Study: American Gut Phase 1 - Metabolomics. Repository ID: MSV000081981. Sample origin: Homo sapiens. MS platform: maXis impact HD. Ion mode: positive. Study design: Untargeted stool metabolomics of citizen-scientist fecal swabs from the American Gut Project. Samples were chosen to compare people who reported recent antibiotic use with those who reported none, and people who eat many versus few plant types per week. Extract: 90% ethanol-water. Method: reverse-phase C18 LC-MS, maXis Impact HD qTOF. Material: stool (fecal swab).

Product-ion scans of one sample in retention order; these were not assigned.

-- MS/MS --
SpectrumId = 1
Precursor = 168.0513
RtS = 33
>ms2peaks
80.9444 (293)
84.9621 (999)
123.0517 (413)
125.9856 (809)
143.9920 (293)
151.0923 (672)

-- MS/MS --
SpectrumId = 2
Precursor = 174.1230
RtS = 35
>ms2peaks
87.0437 (193)
119.9477 (242)
129.1002 (169)
167.9509 (185)
174.1225 (999)

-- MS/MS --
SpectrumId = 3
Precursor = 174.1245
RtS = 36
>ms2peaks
102.0536 (84)
126.9541 (80)
128.9274 (107)
128.9437 (77)
150.0130 (157)
155.0793 (122)
156.1313 (103)
174.1244 (999)

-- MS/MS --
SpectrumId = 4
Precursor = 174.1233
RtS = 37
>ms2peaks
84.9584 (63)
106.9931 (111)
116.9718 (54)
125.0003 (78)
125.0690 (57)
131.9990 (60)
134.0177 (99)
150.0147 (108)
157.1007 (242)
174.1240 (999)

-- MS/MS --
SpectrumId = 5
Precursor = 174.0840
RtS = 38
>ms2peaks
97.9661 (611)
102.0507 (916)
104.0738 (999)
111.0379 (971)
131.9301 (583)
133.9262 (583)
149.9282 (638)

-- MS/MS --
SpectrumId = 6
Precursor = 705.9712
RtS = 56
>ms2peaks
80.9443 (49)
84.9131 (47)
86.0959 (63)
182.9704 (91)
195.0069 (60)
212.0137 (71)
221.0519 (55)
229.9513 (77)
244.9170 (85)
269.9330 (96)
300.2086 (69)
302.1153 (52)
363.1527 (93)
396.8242 (60)
425.9318 (44)
481.7872 (63)
538.0026 (71)
540.0233 (55)
563.2396 (55)
575.8984 (47)
602.0320 (137)
644.0088 (999)
644.1673 (49)
645.0119 (176)
646.0170 (49)
649.0436 (55)
657.1655 (44)
665.9761 (44)
705.9742 (533)

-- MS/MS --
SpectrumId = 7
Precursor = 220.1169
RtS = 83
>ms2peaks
85.0633 (62)
90.0533 (458)
95.0463 (231)
98.0192 (101)
110.9391 (42)
116.0371 (76)
124.0762 (261)
125.0720 (52)
134.0624 (44)
142.0851 (76)
142.9787 (49)
174.0980 (66)
174.1180 (64)
184.0928 (288)
198.9530 (91)
202.1096 (521)
220.1151 (999)

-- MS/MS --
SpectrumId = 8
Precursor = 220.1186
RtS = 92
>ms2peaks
90.0529 (344)
103.1210 (73)
116.0314 (55)
123.0418 (46)
124.0740 (123)
160.0947 (107)
172.9447 (39)
184.0757 (105)
184.0946 (125)
202.1100 (262)
212.9144 (36)
218.1571 (75)
220.1156 (999)

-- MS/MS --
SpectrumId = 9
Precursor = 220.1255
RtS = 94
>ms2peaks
85.0635 (208)
90.0532 (872)
98.0227 (355)
103.0742 (322)
116.0319 (449)
116.9873 (154)
154.9401 (235)
160.0960 (214)
174.0921 (121)
184.0947 (643)
185.0992 (369)
195.9416 (141)
202.1070 (999)
203.1007 (147)

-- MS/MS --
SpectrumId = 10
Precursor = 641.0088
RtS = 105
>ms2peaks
149.0109 (408)
259.9550 (510)
337.1772 (591)
378.9939 (816)
384.9575 (489)
461.8454 (347)
462.9842 (367)
479.0161 (530)
480.9030 (449)
480.9825 (489)
546.1979 (510)
568.6591 (387)
576.1639 (326)
602.0330 (754)
603.0278 (530)
610.3996 (367)
622.0266 (591)
637.9423 (408)
641.0062 (999)

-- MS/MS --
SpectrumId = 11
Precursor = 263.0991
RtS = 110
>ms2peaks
130.0473 (568)
150.9789 (704)
155.9798 (636)
186.8352 (522)
199.1024 (522)
205.0105 (522)
218.0975 (431)
222.0608 (817)
223.0490 (477)
223.9728 (999)

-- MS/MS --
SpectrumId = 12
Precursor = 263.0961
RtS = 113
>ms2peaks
115.0186 (34)
147.0556 (48)
147.0793 (33)
149.0777 (26)
161.0860 (56)
162.0413 (34)
177.0455 (33)
185.0912 (34)
199.1004 (58)
204.0577 (30)
212.0987 (59)
215.0515 (79)
222.0612 (70)
223.0807 (39)
232.0778 (160)
233.0892 (34)
245.0869 (30)
261.1316 (23)
263.0927 (999)

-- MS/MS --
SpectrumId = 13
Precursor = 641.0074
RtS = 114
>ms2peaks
158.9228 (255)
227.0322 (233)
237.9474 (158)
248.9853 (173)
269.8158 (128)
310.9958 (165)
328.9948 (210)
342.9131 (128)
344.9956 (165)
402.7870 (203)
408.9019 (135)
432.0075 (210)
442.9692 (158)
487.1475 (135)
494.9384 (195)
517.9905 (158)
524.9785 (255)
541.9819 (135)
560.8893 (203)
596.6913 (120)
597.1398 (173)
602.0319 (488)
603.0452 (233)
604.0221 (150)
641.0125 (999)

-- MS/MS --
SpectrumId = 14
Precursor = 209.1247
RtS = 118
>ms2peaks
90.9770 (55)
143.9972 (52)
149.0574 (194)
164.1129 (57)
171.9678 (60)
173.0408 (52)
190.0939 (67)
191.0612 (60)
197.0242 (72)
204.9915 (65)
209.1253 (999)

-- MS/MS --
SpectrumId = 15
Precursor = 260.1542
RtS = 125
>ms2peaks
84.0445 (603)
86.0560 (452)
131.0542 (792)
132.1004 (999)
133.1057 (452)
140.0650 (603)
166.9775 (547)
213.1137 (339)
214.0521 (321)
222.0939 (490)
237.1063 (528)
243.1131 (452)

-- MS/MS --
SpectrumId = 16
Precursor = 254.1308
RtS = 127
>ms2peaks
87.0435 (95)
89.0574 (595)
103.0359 (394)
121.1065 (166)
131.0701 (109)
132.8551 (82)
133.0837 (139)
151.0963 (95)
153.0018 (102)
177.1054 (82)
178.9866 (75)
192.0249 (136)
192.0796 (54)
207.1267 (415)
208.1270 (105)
213.1222 (82)
220.9245 (68)
229.9253 (85)
235.1162 (102)
238.1315 (54)
239.1469 (999)

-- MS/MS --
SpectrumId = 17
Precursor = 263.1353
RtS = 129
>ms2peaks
100.0722 (144)
176.0602 (103)
186.0620 (93)
199.0447 (144)
218.0926 (103)
232.0751 (93)
258.0297 (118)
261.0180 (124)
261.1282 (999)
263.1329 (603)

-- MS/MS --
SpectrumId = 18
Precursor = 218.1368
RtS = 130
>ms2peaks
96.0870 (466)
97.1039 (644)
98.8902 (400)
115.0571 (511)
129.9774 (444)
154.1206 (489)
164.9823 (444)
172.1257 (933)
200.1279 (999)
211.0181 (688)

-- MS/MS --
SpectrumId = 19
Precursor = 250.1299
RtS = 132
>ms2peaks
124.9106 (74)
126.9954 (57)
142.9642 (71)
164.0664 (61)
192.0888 (230)
194.9400 (71)
205.1124 (250)
205.1421 (98)
218.0335 (135)
221.0643 (105)
223.1216 (81)
224.1248 (128)
233.9275 (122)
244.9212 (71)
250.1315 (999)

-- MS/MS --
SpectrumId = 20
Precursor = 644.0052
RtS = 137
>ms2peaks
117.0679 (49)
229.9962 (51)
239.0743 (51)
255.2282 (46)
319.1092 (39)
335.1426 (44)
359.0957 (44)
379.2065 (64)
413.5026 (46)
435.1019 (42)
444.1388 (49)
453.1425 (54)
465.4715 (44)
470.7360 (64)
472.1208 (42)
476.9817 (39)
530.1283 (46)
534.1833 (56)
541.1824 (46)
546.2015 (56)
560.3364 (76)
581.1401 (49)
591.1586 (46)
591.9763 (42)
594.9636 (44)
601.0938 (81)
602.0157 (81)
603.0190 (76)
619.6040 (83)
620.9496 (44)
635.9999 (64)
641.0020 (147)
641.0694 (49)
641.5164 (78)
641.9879 (71)
644.0145 (999)

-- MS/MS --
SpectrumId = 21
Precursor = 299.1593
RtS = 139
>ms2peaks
89.0591 (214)
103.0371 (45)
133.0849 (247)
177.1105 (133)
195.1234 (28)
221.1390 (30)
239.1457 (38)
283.1741 (999)
284.1776 (90)

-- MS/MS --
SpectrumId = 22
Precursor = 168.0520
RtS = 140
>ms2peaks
84.9580 (86)
86.9529 (66)
88.9887 (63)
103.9557 (81)
108.0814 (89)
123.0925 (89)
126.0455 (130)
138.9919 (46)
139.0497 (81)
139.9776 (75)
143.9946 (144)
146.9797 (75)
149.0227 (86)
150.0530 (130)
163.0160 (66)
168.0541 (999)

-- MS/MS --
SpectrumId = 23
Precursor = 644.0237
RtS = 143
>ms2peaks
86.0956 (353)
160.0889 (367)
215.1280 (411)
219.0753 (294)
246.1003 (441)
268.1037 (426)
268.8147 (323)
268.9830 (279)
290.9504 (455)
294.9902 (426)
306.9398 (308)
307.9991 (279)
327.9714 (338)
329.0660 (338)
334.9769 (250)
337.1994 (367)
338.0090 (279)
338.1619 (294)
359.9912 (353)
366.8368 (382)
373.9596 (264)
383.8701 (323)
385.0312 (323)
385.2040 (279)
412.9893 (543)
419.1598 (279)
449.0750 (426)
519.0297 (411)
553.6823 (308)
567.0701 (338)
579.8051 (411)
583.1122 (294)
583.1959 (294)
602.0205 (470)
640.5184 (837)
640.9918 (999)

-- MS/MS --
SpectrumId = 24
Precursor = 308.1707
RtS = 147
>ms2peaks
96.0376 (22)
136.0853 (26)
147.0302 (31)
149.0245 (20)
149.0989 (28)
161.0818 (23)
163.0966 (35)
164.0734 (17)
174.0769 (51)
177.1095 (21)
180.0647 (30)
180.1036 (31)
187.0911 (18)
205.1081 (184)
206.1039 (40)
206.9835 (20)
207.1235 (240)
208.1220 (32)
223.1157 (50)
232.1184 (61)
234.0362 (28)
250.1279 (17)
251.1139 (23)
260.0948 (20)
266.1636 (27)
272.1370 (16)
288.0947 (30)
290.1552 (167)
291.0095 (17)
291.1535 (16)
292.1255 (28)
301.9799 (17)
308.1724 (999)

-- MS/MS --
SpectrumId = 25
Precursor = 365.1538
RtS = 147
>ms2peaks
147.0792 (63)
148.0714 (86)
149.0269 (78)
200.1035 (104)
206.0783 (54)
208.1115 (86)
215.1370 (69)
219.2099 (137)
224.0081 (69)
225.0596 (116)
231.1585 (78)
288.9524 (89)
291.1013 (69)
305.1577 (51)
307.0902 (83)
318.0232 (92)
323.0398 (75)
337.1791 (60)
342.9514 (66)
362.0744 (60)
363.1615 (379)
365.1533 (999)

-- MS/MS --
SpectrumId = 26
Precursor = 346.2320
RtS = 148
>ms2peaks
87.0417 (21)
89.0589 (389)
131.0640 (35)
133.0846 (376)
134.0862 (56)
177.1099 (189)
221.1359 (39)
239.1518 (43)
283.1761 (34)
327.2002 (999)
328.2040 (307)
329.2034 (57)
330.2019 (25)
344.2281 (60)

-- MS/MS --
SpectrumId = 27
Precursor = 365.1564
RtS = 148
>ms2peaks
187.1414 (21)
305.1564 (102)
306.1736 (24)
363.1607 (999)
365.1559 (205)

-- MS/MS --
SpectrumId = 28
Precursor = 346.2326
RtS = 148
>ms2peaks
87.0417 (26)
89.0591 (403)
91.0740 (21)
133.0856 (393)
134.0882 (20)
177.1109 (200)
178.1146 (27)
221.1357 (54)
239.1490 (40)
283.1730 (38)
327.2000 (999)
328.2047 (237)
329.2040 (56)
344.2263 (73)

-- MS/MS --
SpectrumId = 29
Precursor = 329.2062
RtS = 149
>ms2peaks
89.0591 (849)
90.0631 (82)
91.0648 (29)
107.0670 (50)
117.0891 (37)
133.0841 (999)
134.0859 (133)
135.0886 (31)
151.0965 (20)
177.1102 (409)
178.1165 (44)
179.1258 (24)
188.0759 (26)
195.1126 (24)
221.1362 (66)
239.1489 (38)
240.1504 (38)
262.9384 (27)
262.9649 (27)
264.1823 (24)
283.1797 (26)
284.1791 (31)
287.0117 (26)
287.0596 (20)
300.0553 (21)
309.1012 (26)
312.9720 (25)
327.1283 (54)
327.2010 (951)
329.2021 (32)

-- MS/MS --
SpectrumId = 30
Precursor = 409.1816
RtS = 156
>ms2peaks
134.0581 (52)
169.0472 (43)
227.0930 (60)
234.0301 (56)
242.0068 (41)
252.1327 (58)
262.0580 (50)
262.9446 (43)
267.9771 (41)
278.0952 (52)
285.0027 (73)
293.0408 (58)
294.0573 (43)
305.1365 (47)
327.8527 (39)
330.9903 (45)
337.1850 (65)
338.0012 (50)
352.0871 (52)
359.2452 (104)
360.9986 (52)
372.0782 (71)
375.2207 (93)
382.0886 (43)
386.9771 (65)
407.1315 (69)
407.1874 (393)
407.2891 (58)
407.3706 (91)
409.1816 (999)

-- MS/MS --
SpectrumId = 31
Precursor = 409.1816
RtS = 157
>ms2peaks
200.1057 (23)
325.3847 (25)
349.1837 (61)
349.2196 (21)
350.1867 (40)
385.1169 (35)
407.1883 (999)
407.4433 (22)
409.1818 (373)

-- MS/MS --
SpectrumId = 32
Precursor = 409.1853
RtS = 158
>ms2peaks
349.1817 (167)
350.1926 (37)
407.1882 (999)
409.1870 (111)

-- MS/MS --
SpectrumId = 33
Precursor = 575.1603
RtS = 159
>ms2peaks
156.0095 (52)
176.1483 (59)
227.1182 (44)
231.9977 (42)
237.1259 (44)
247.9311 (41)
255.9611 (32)
259.0838 (37)
271.0243 (42)
275.0800 (39)
279.1361 (41)
287.1362 (46)
291.1862 (34)
293.0131 (999)
293.1042 (44)
294.0164 (54)
295.0107 (198)
305.0585 (34)
305.1349 (379)
305.2032 (49)
307.1383 (42)
308.1133 (51)
309.1788 (37)
345.0042 (52)
347.6759 (47)
358.9285 (42)
359.0206 (34)
363.0085 (36)
366.9354 (47)
399.1172 (59)
445.5414 (58)
481.2631 (222)
532.0930 (54)
533.1577 (34)
544.1105 (61)
561.1893 (36)

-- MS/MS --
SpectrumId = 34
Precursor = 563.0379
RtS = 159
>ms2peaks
293.0114 (999)
293.0940 (165)
293.1436 (30)
294.0141 (151)
294.0939 (31)
295.0102 (115)
295.1894 (25)
311.0235 (27)
361.0892 (25)
386.1536 (22)
481.2668 (45)

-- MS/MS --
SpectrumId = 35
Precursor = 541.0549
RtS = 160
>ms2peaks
92.0467 (30)
108.0421 (28)
116.0268 (24)
156.0112 (552)
177.9681 (24)
270.9776 (20)
271.0305 (999)
272.0314 (181)
273.0243 (61)

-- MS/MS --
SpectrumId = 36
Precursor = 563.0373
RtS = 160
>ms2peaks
178.8379 (26)
228.0366 (25)
292.8577 (21)
293.0125 (999)
294.0146 (171)
295.0074 (52)
311.0228 (108)
481.2580 (46)

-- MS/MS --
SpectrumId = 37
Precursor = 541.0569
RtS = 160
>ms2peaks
156.0102 (519)
271.0303 (999)
272.0318 (91)
273.0278 (150)
280.8880 (21)

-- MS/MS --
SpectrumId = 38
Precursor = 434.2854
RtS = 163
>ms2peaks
89.0584 (320)
133.0844 (402)
134.0898 (38)
177.1108 (198)
221.1379 (92)
265.1649 (20)
283.1749 (22)
309.1923 (23)
327.2008 (47)
371.2299 (40)
415.2534 (999)
416.2559 (233)
417.2564 (49)
432.2789 (364)
434.2847 (31)

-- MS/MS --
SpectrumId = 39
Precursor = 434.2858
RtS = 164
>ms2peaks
87.0438 (29)
89.0587 (353)
90.0629 (28)
133.0846 (378)
134.0879 (31)
177.1101 (181)
178.1131 (22)
221.1380 (65)
265.1628 (29)
327.2014 (34)
371.2292 (38)
415.2531 (999)
416.2567 (243)
417.2571 (43)
432.2804 (336)
434.2831 (23)

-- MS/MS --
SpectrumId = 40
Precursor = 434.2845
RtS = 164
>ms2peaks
89.0589 (286)
90.0617 (26)
133.0845 (331)
177.1105 (184)
221.1389 (83)
283.1729 (21)
371.2254 (50)
415.2534 (999)
416.2573 (244)
417.2626 (59)
432.2791 (325)
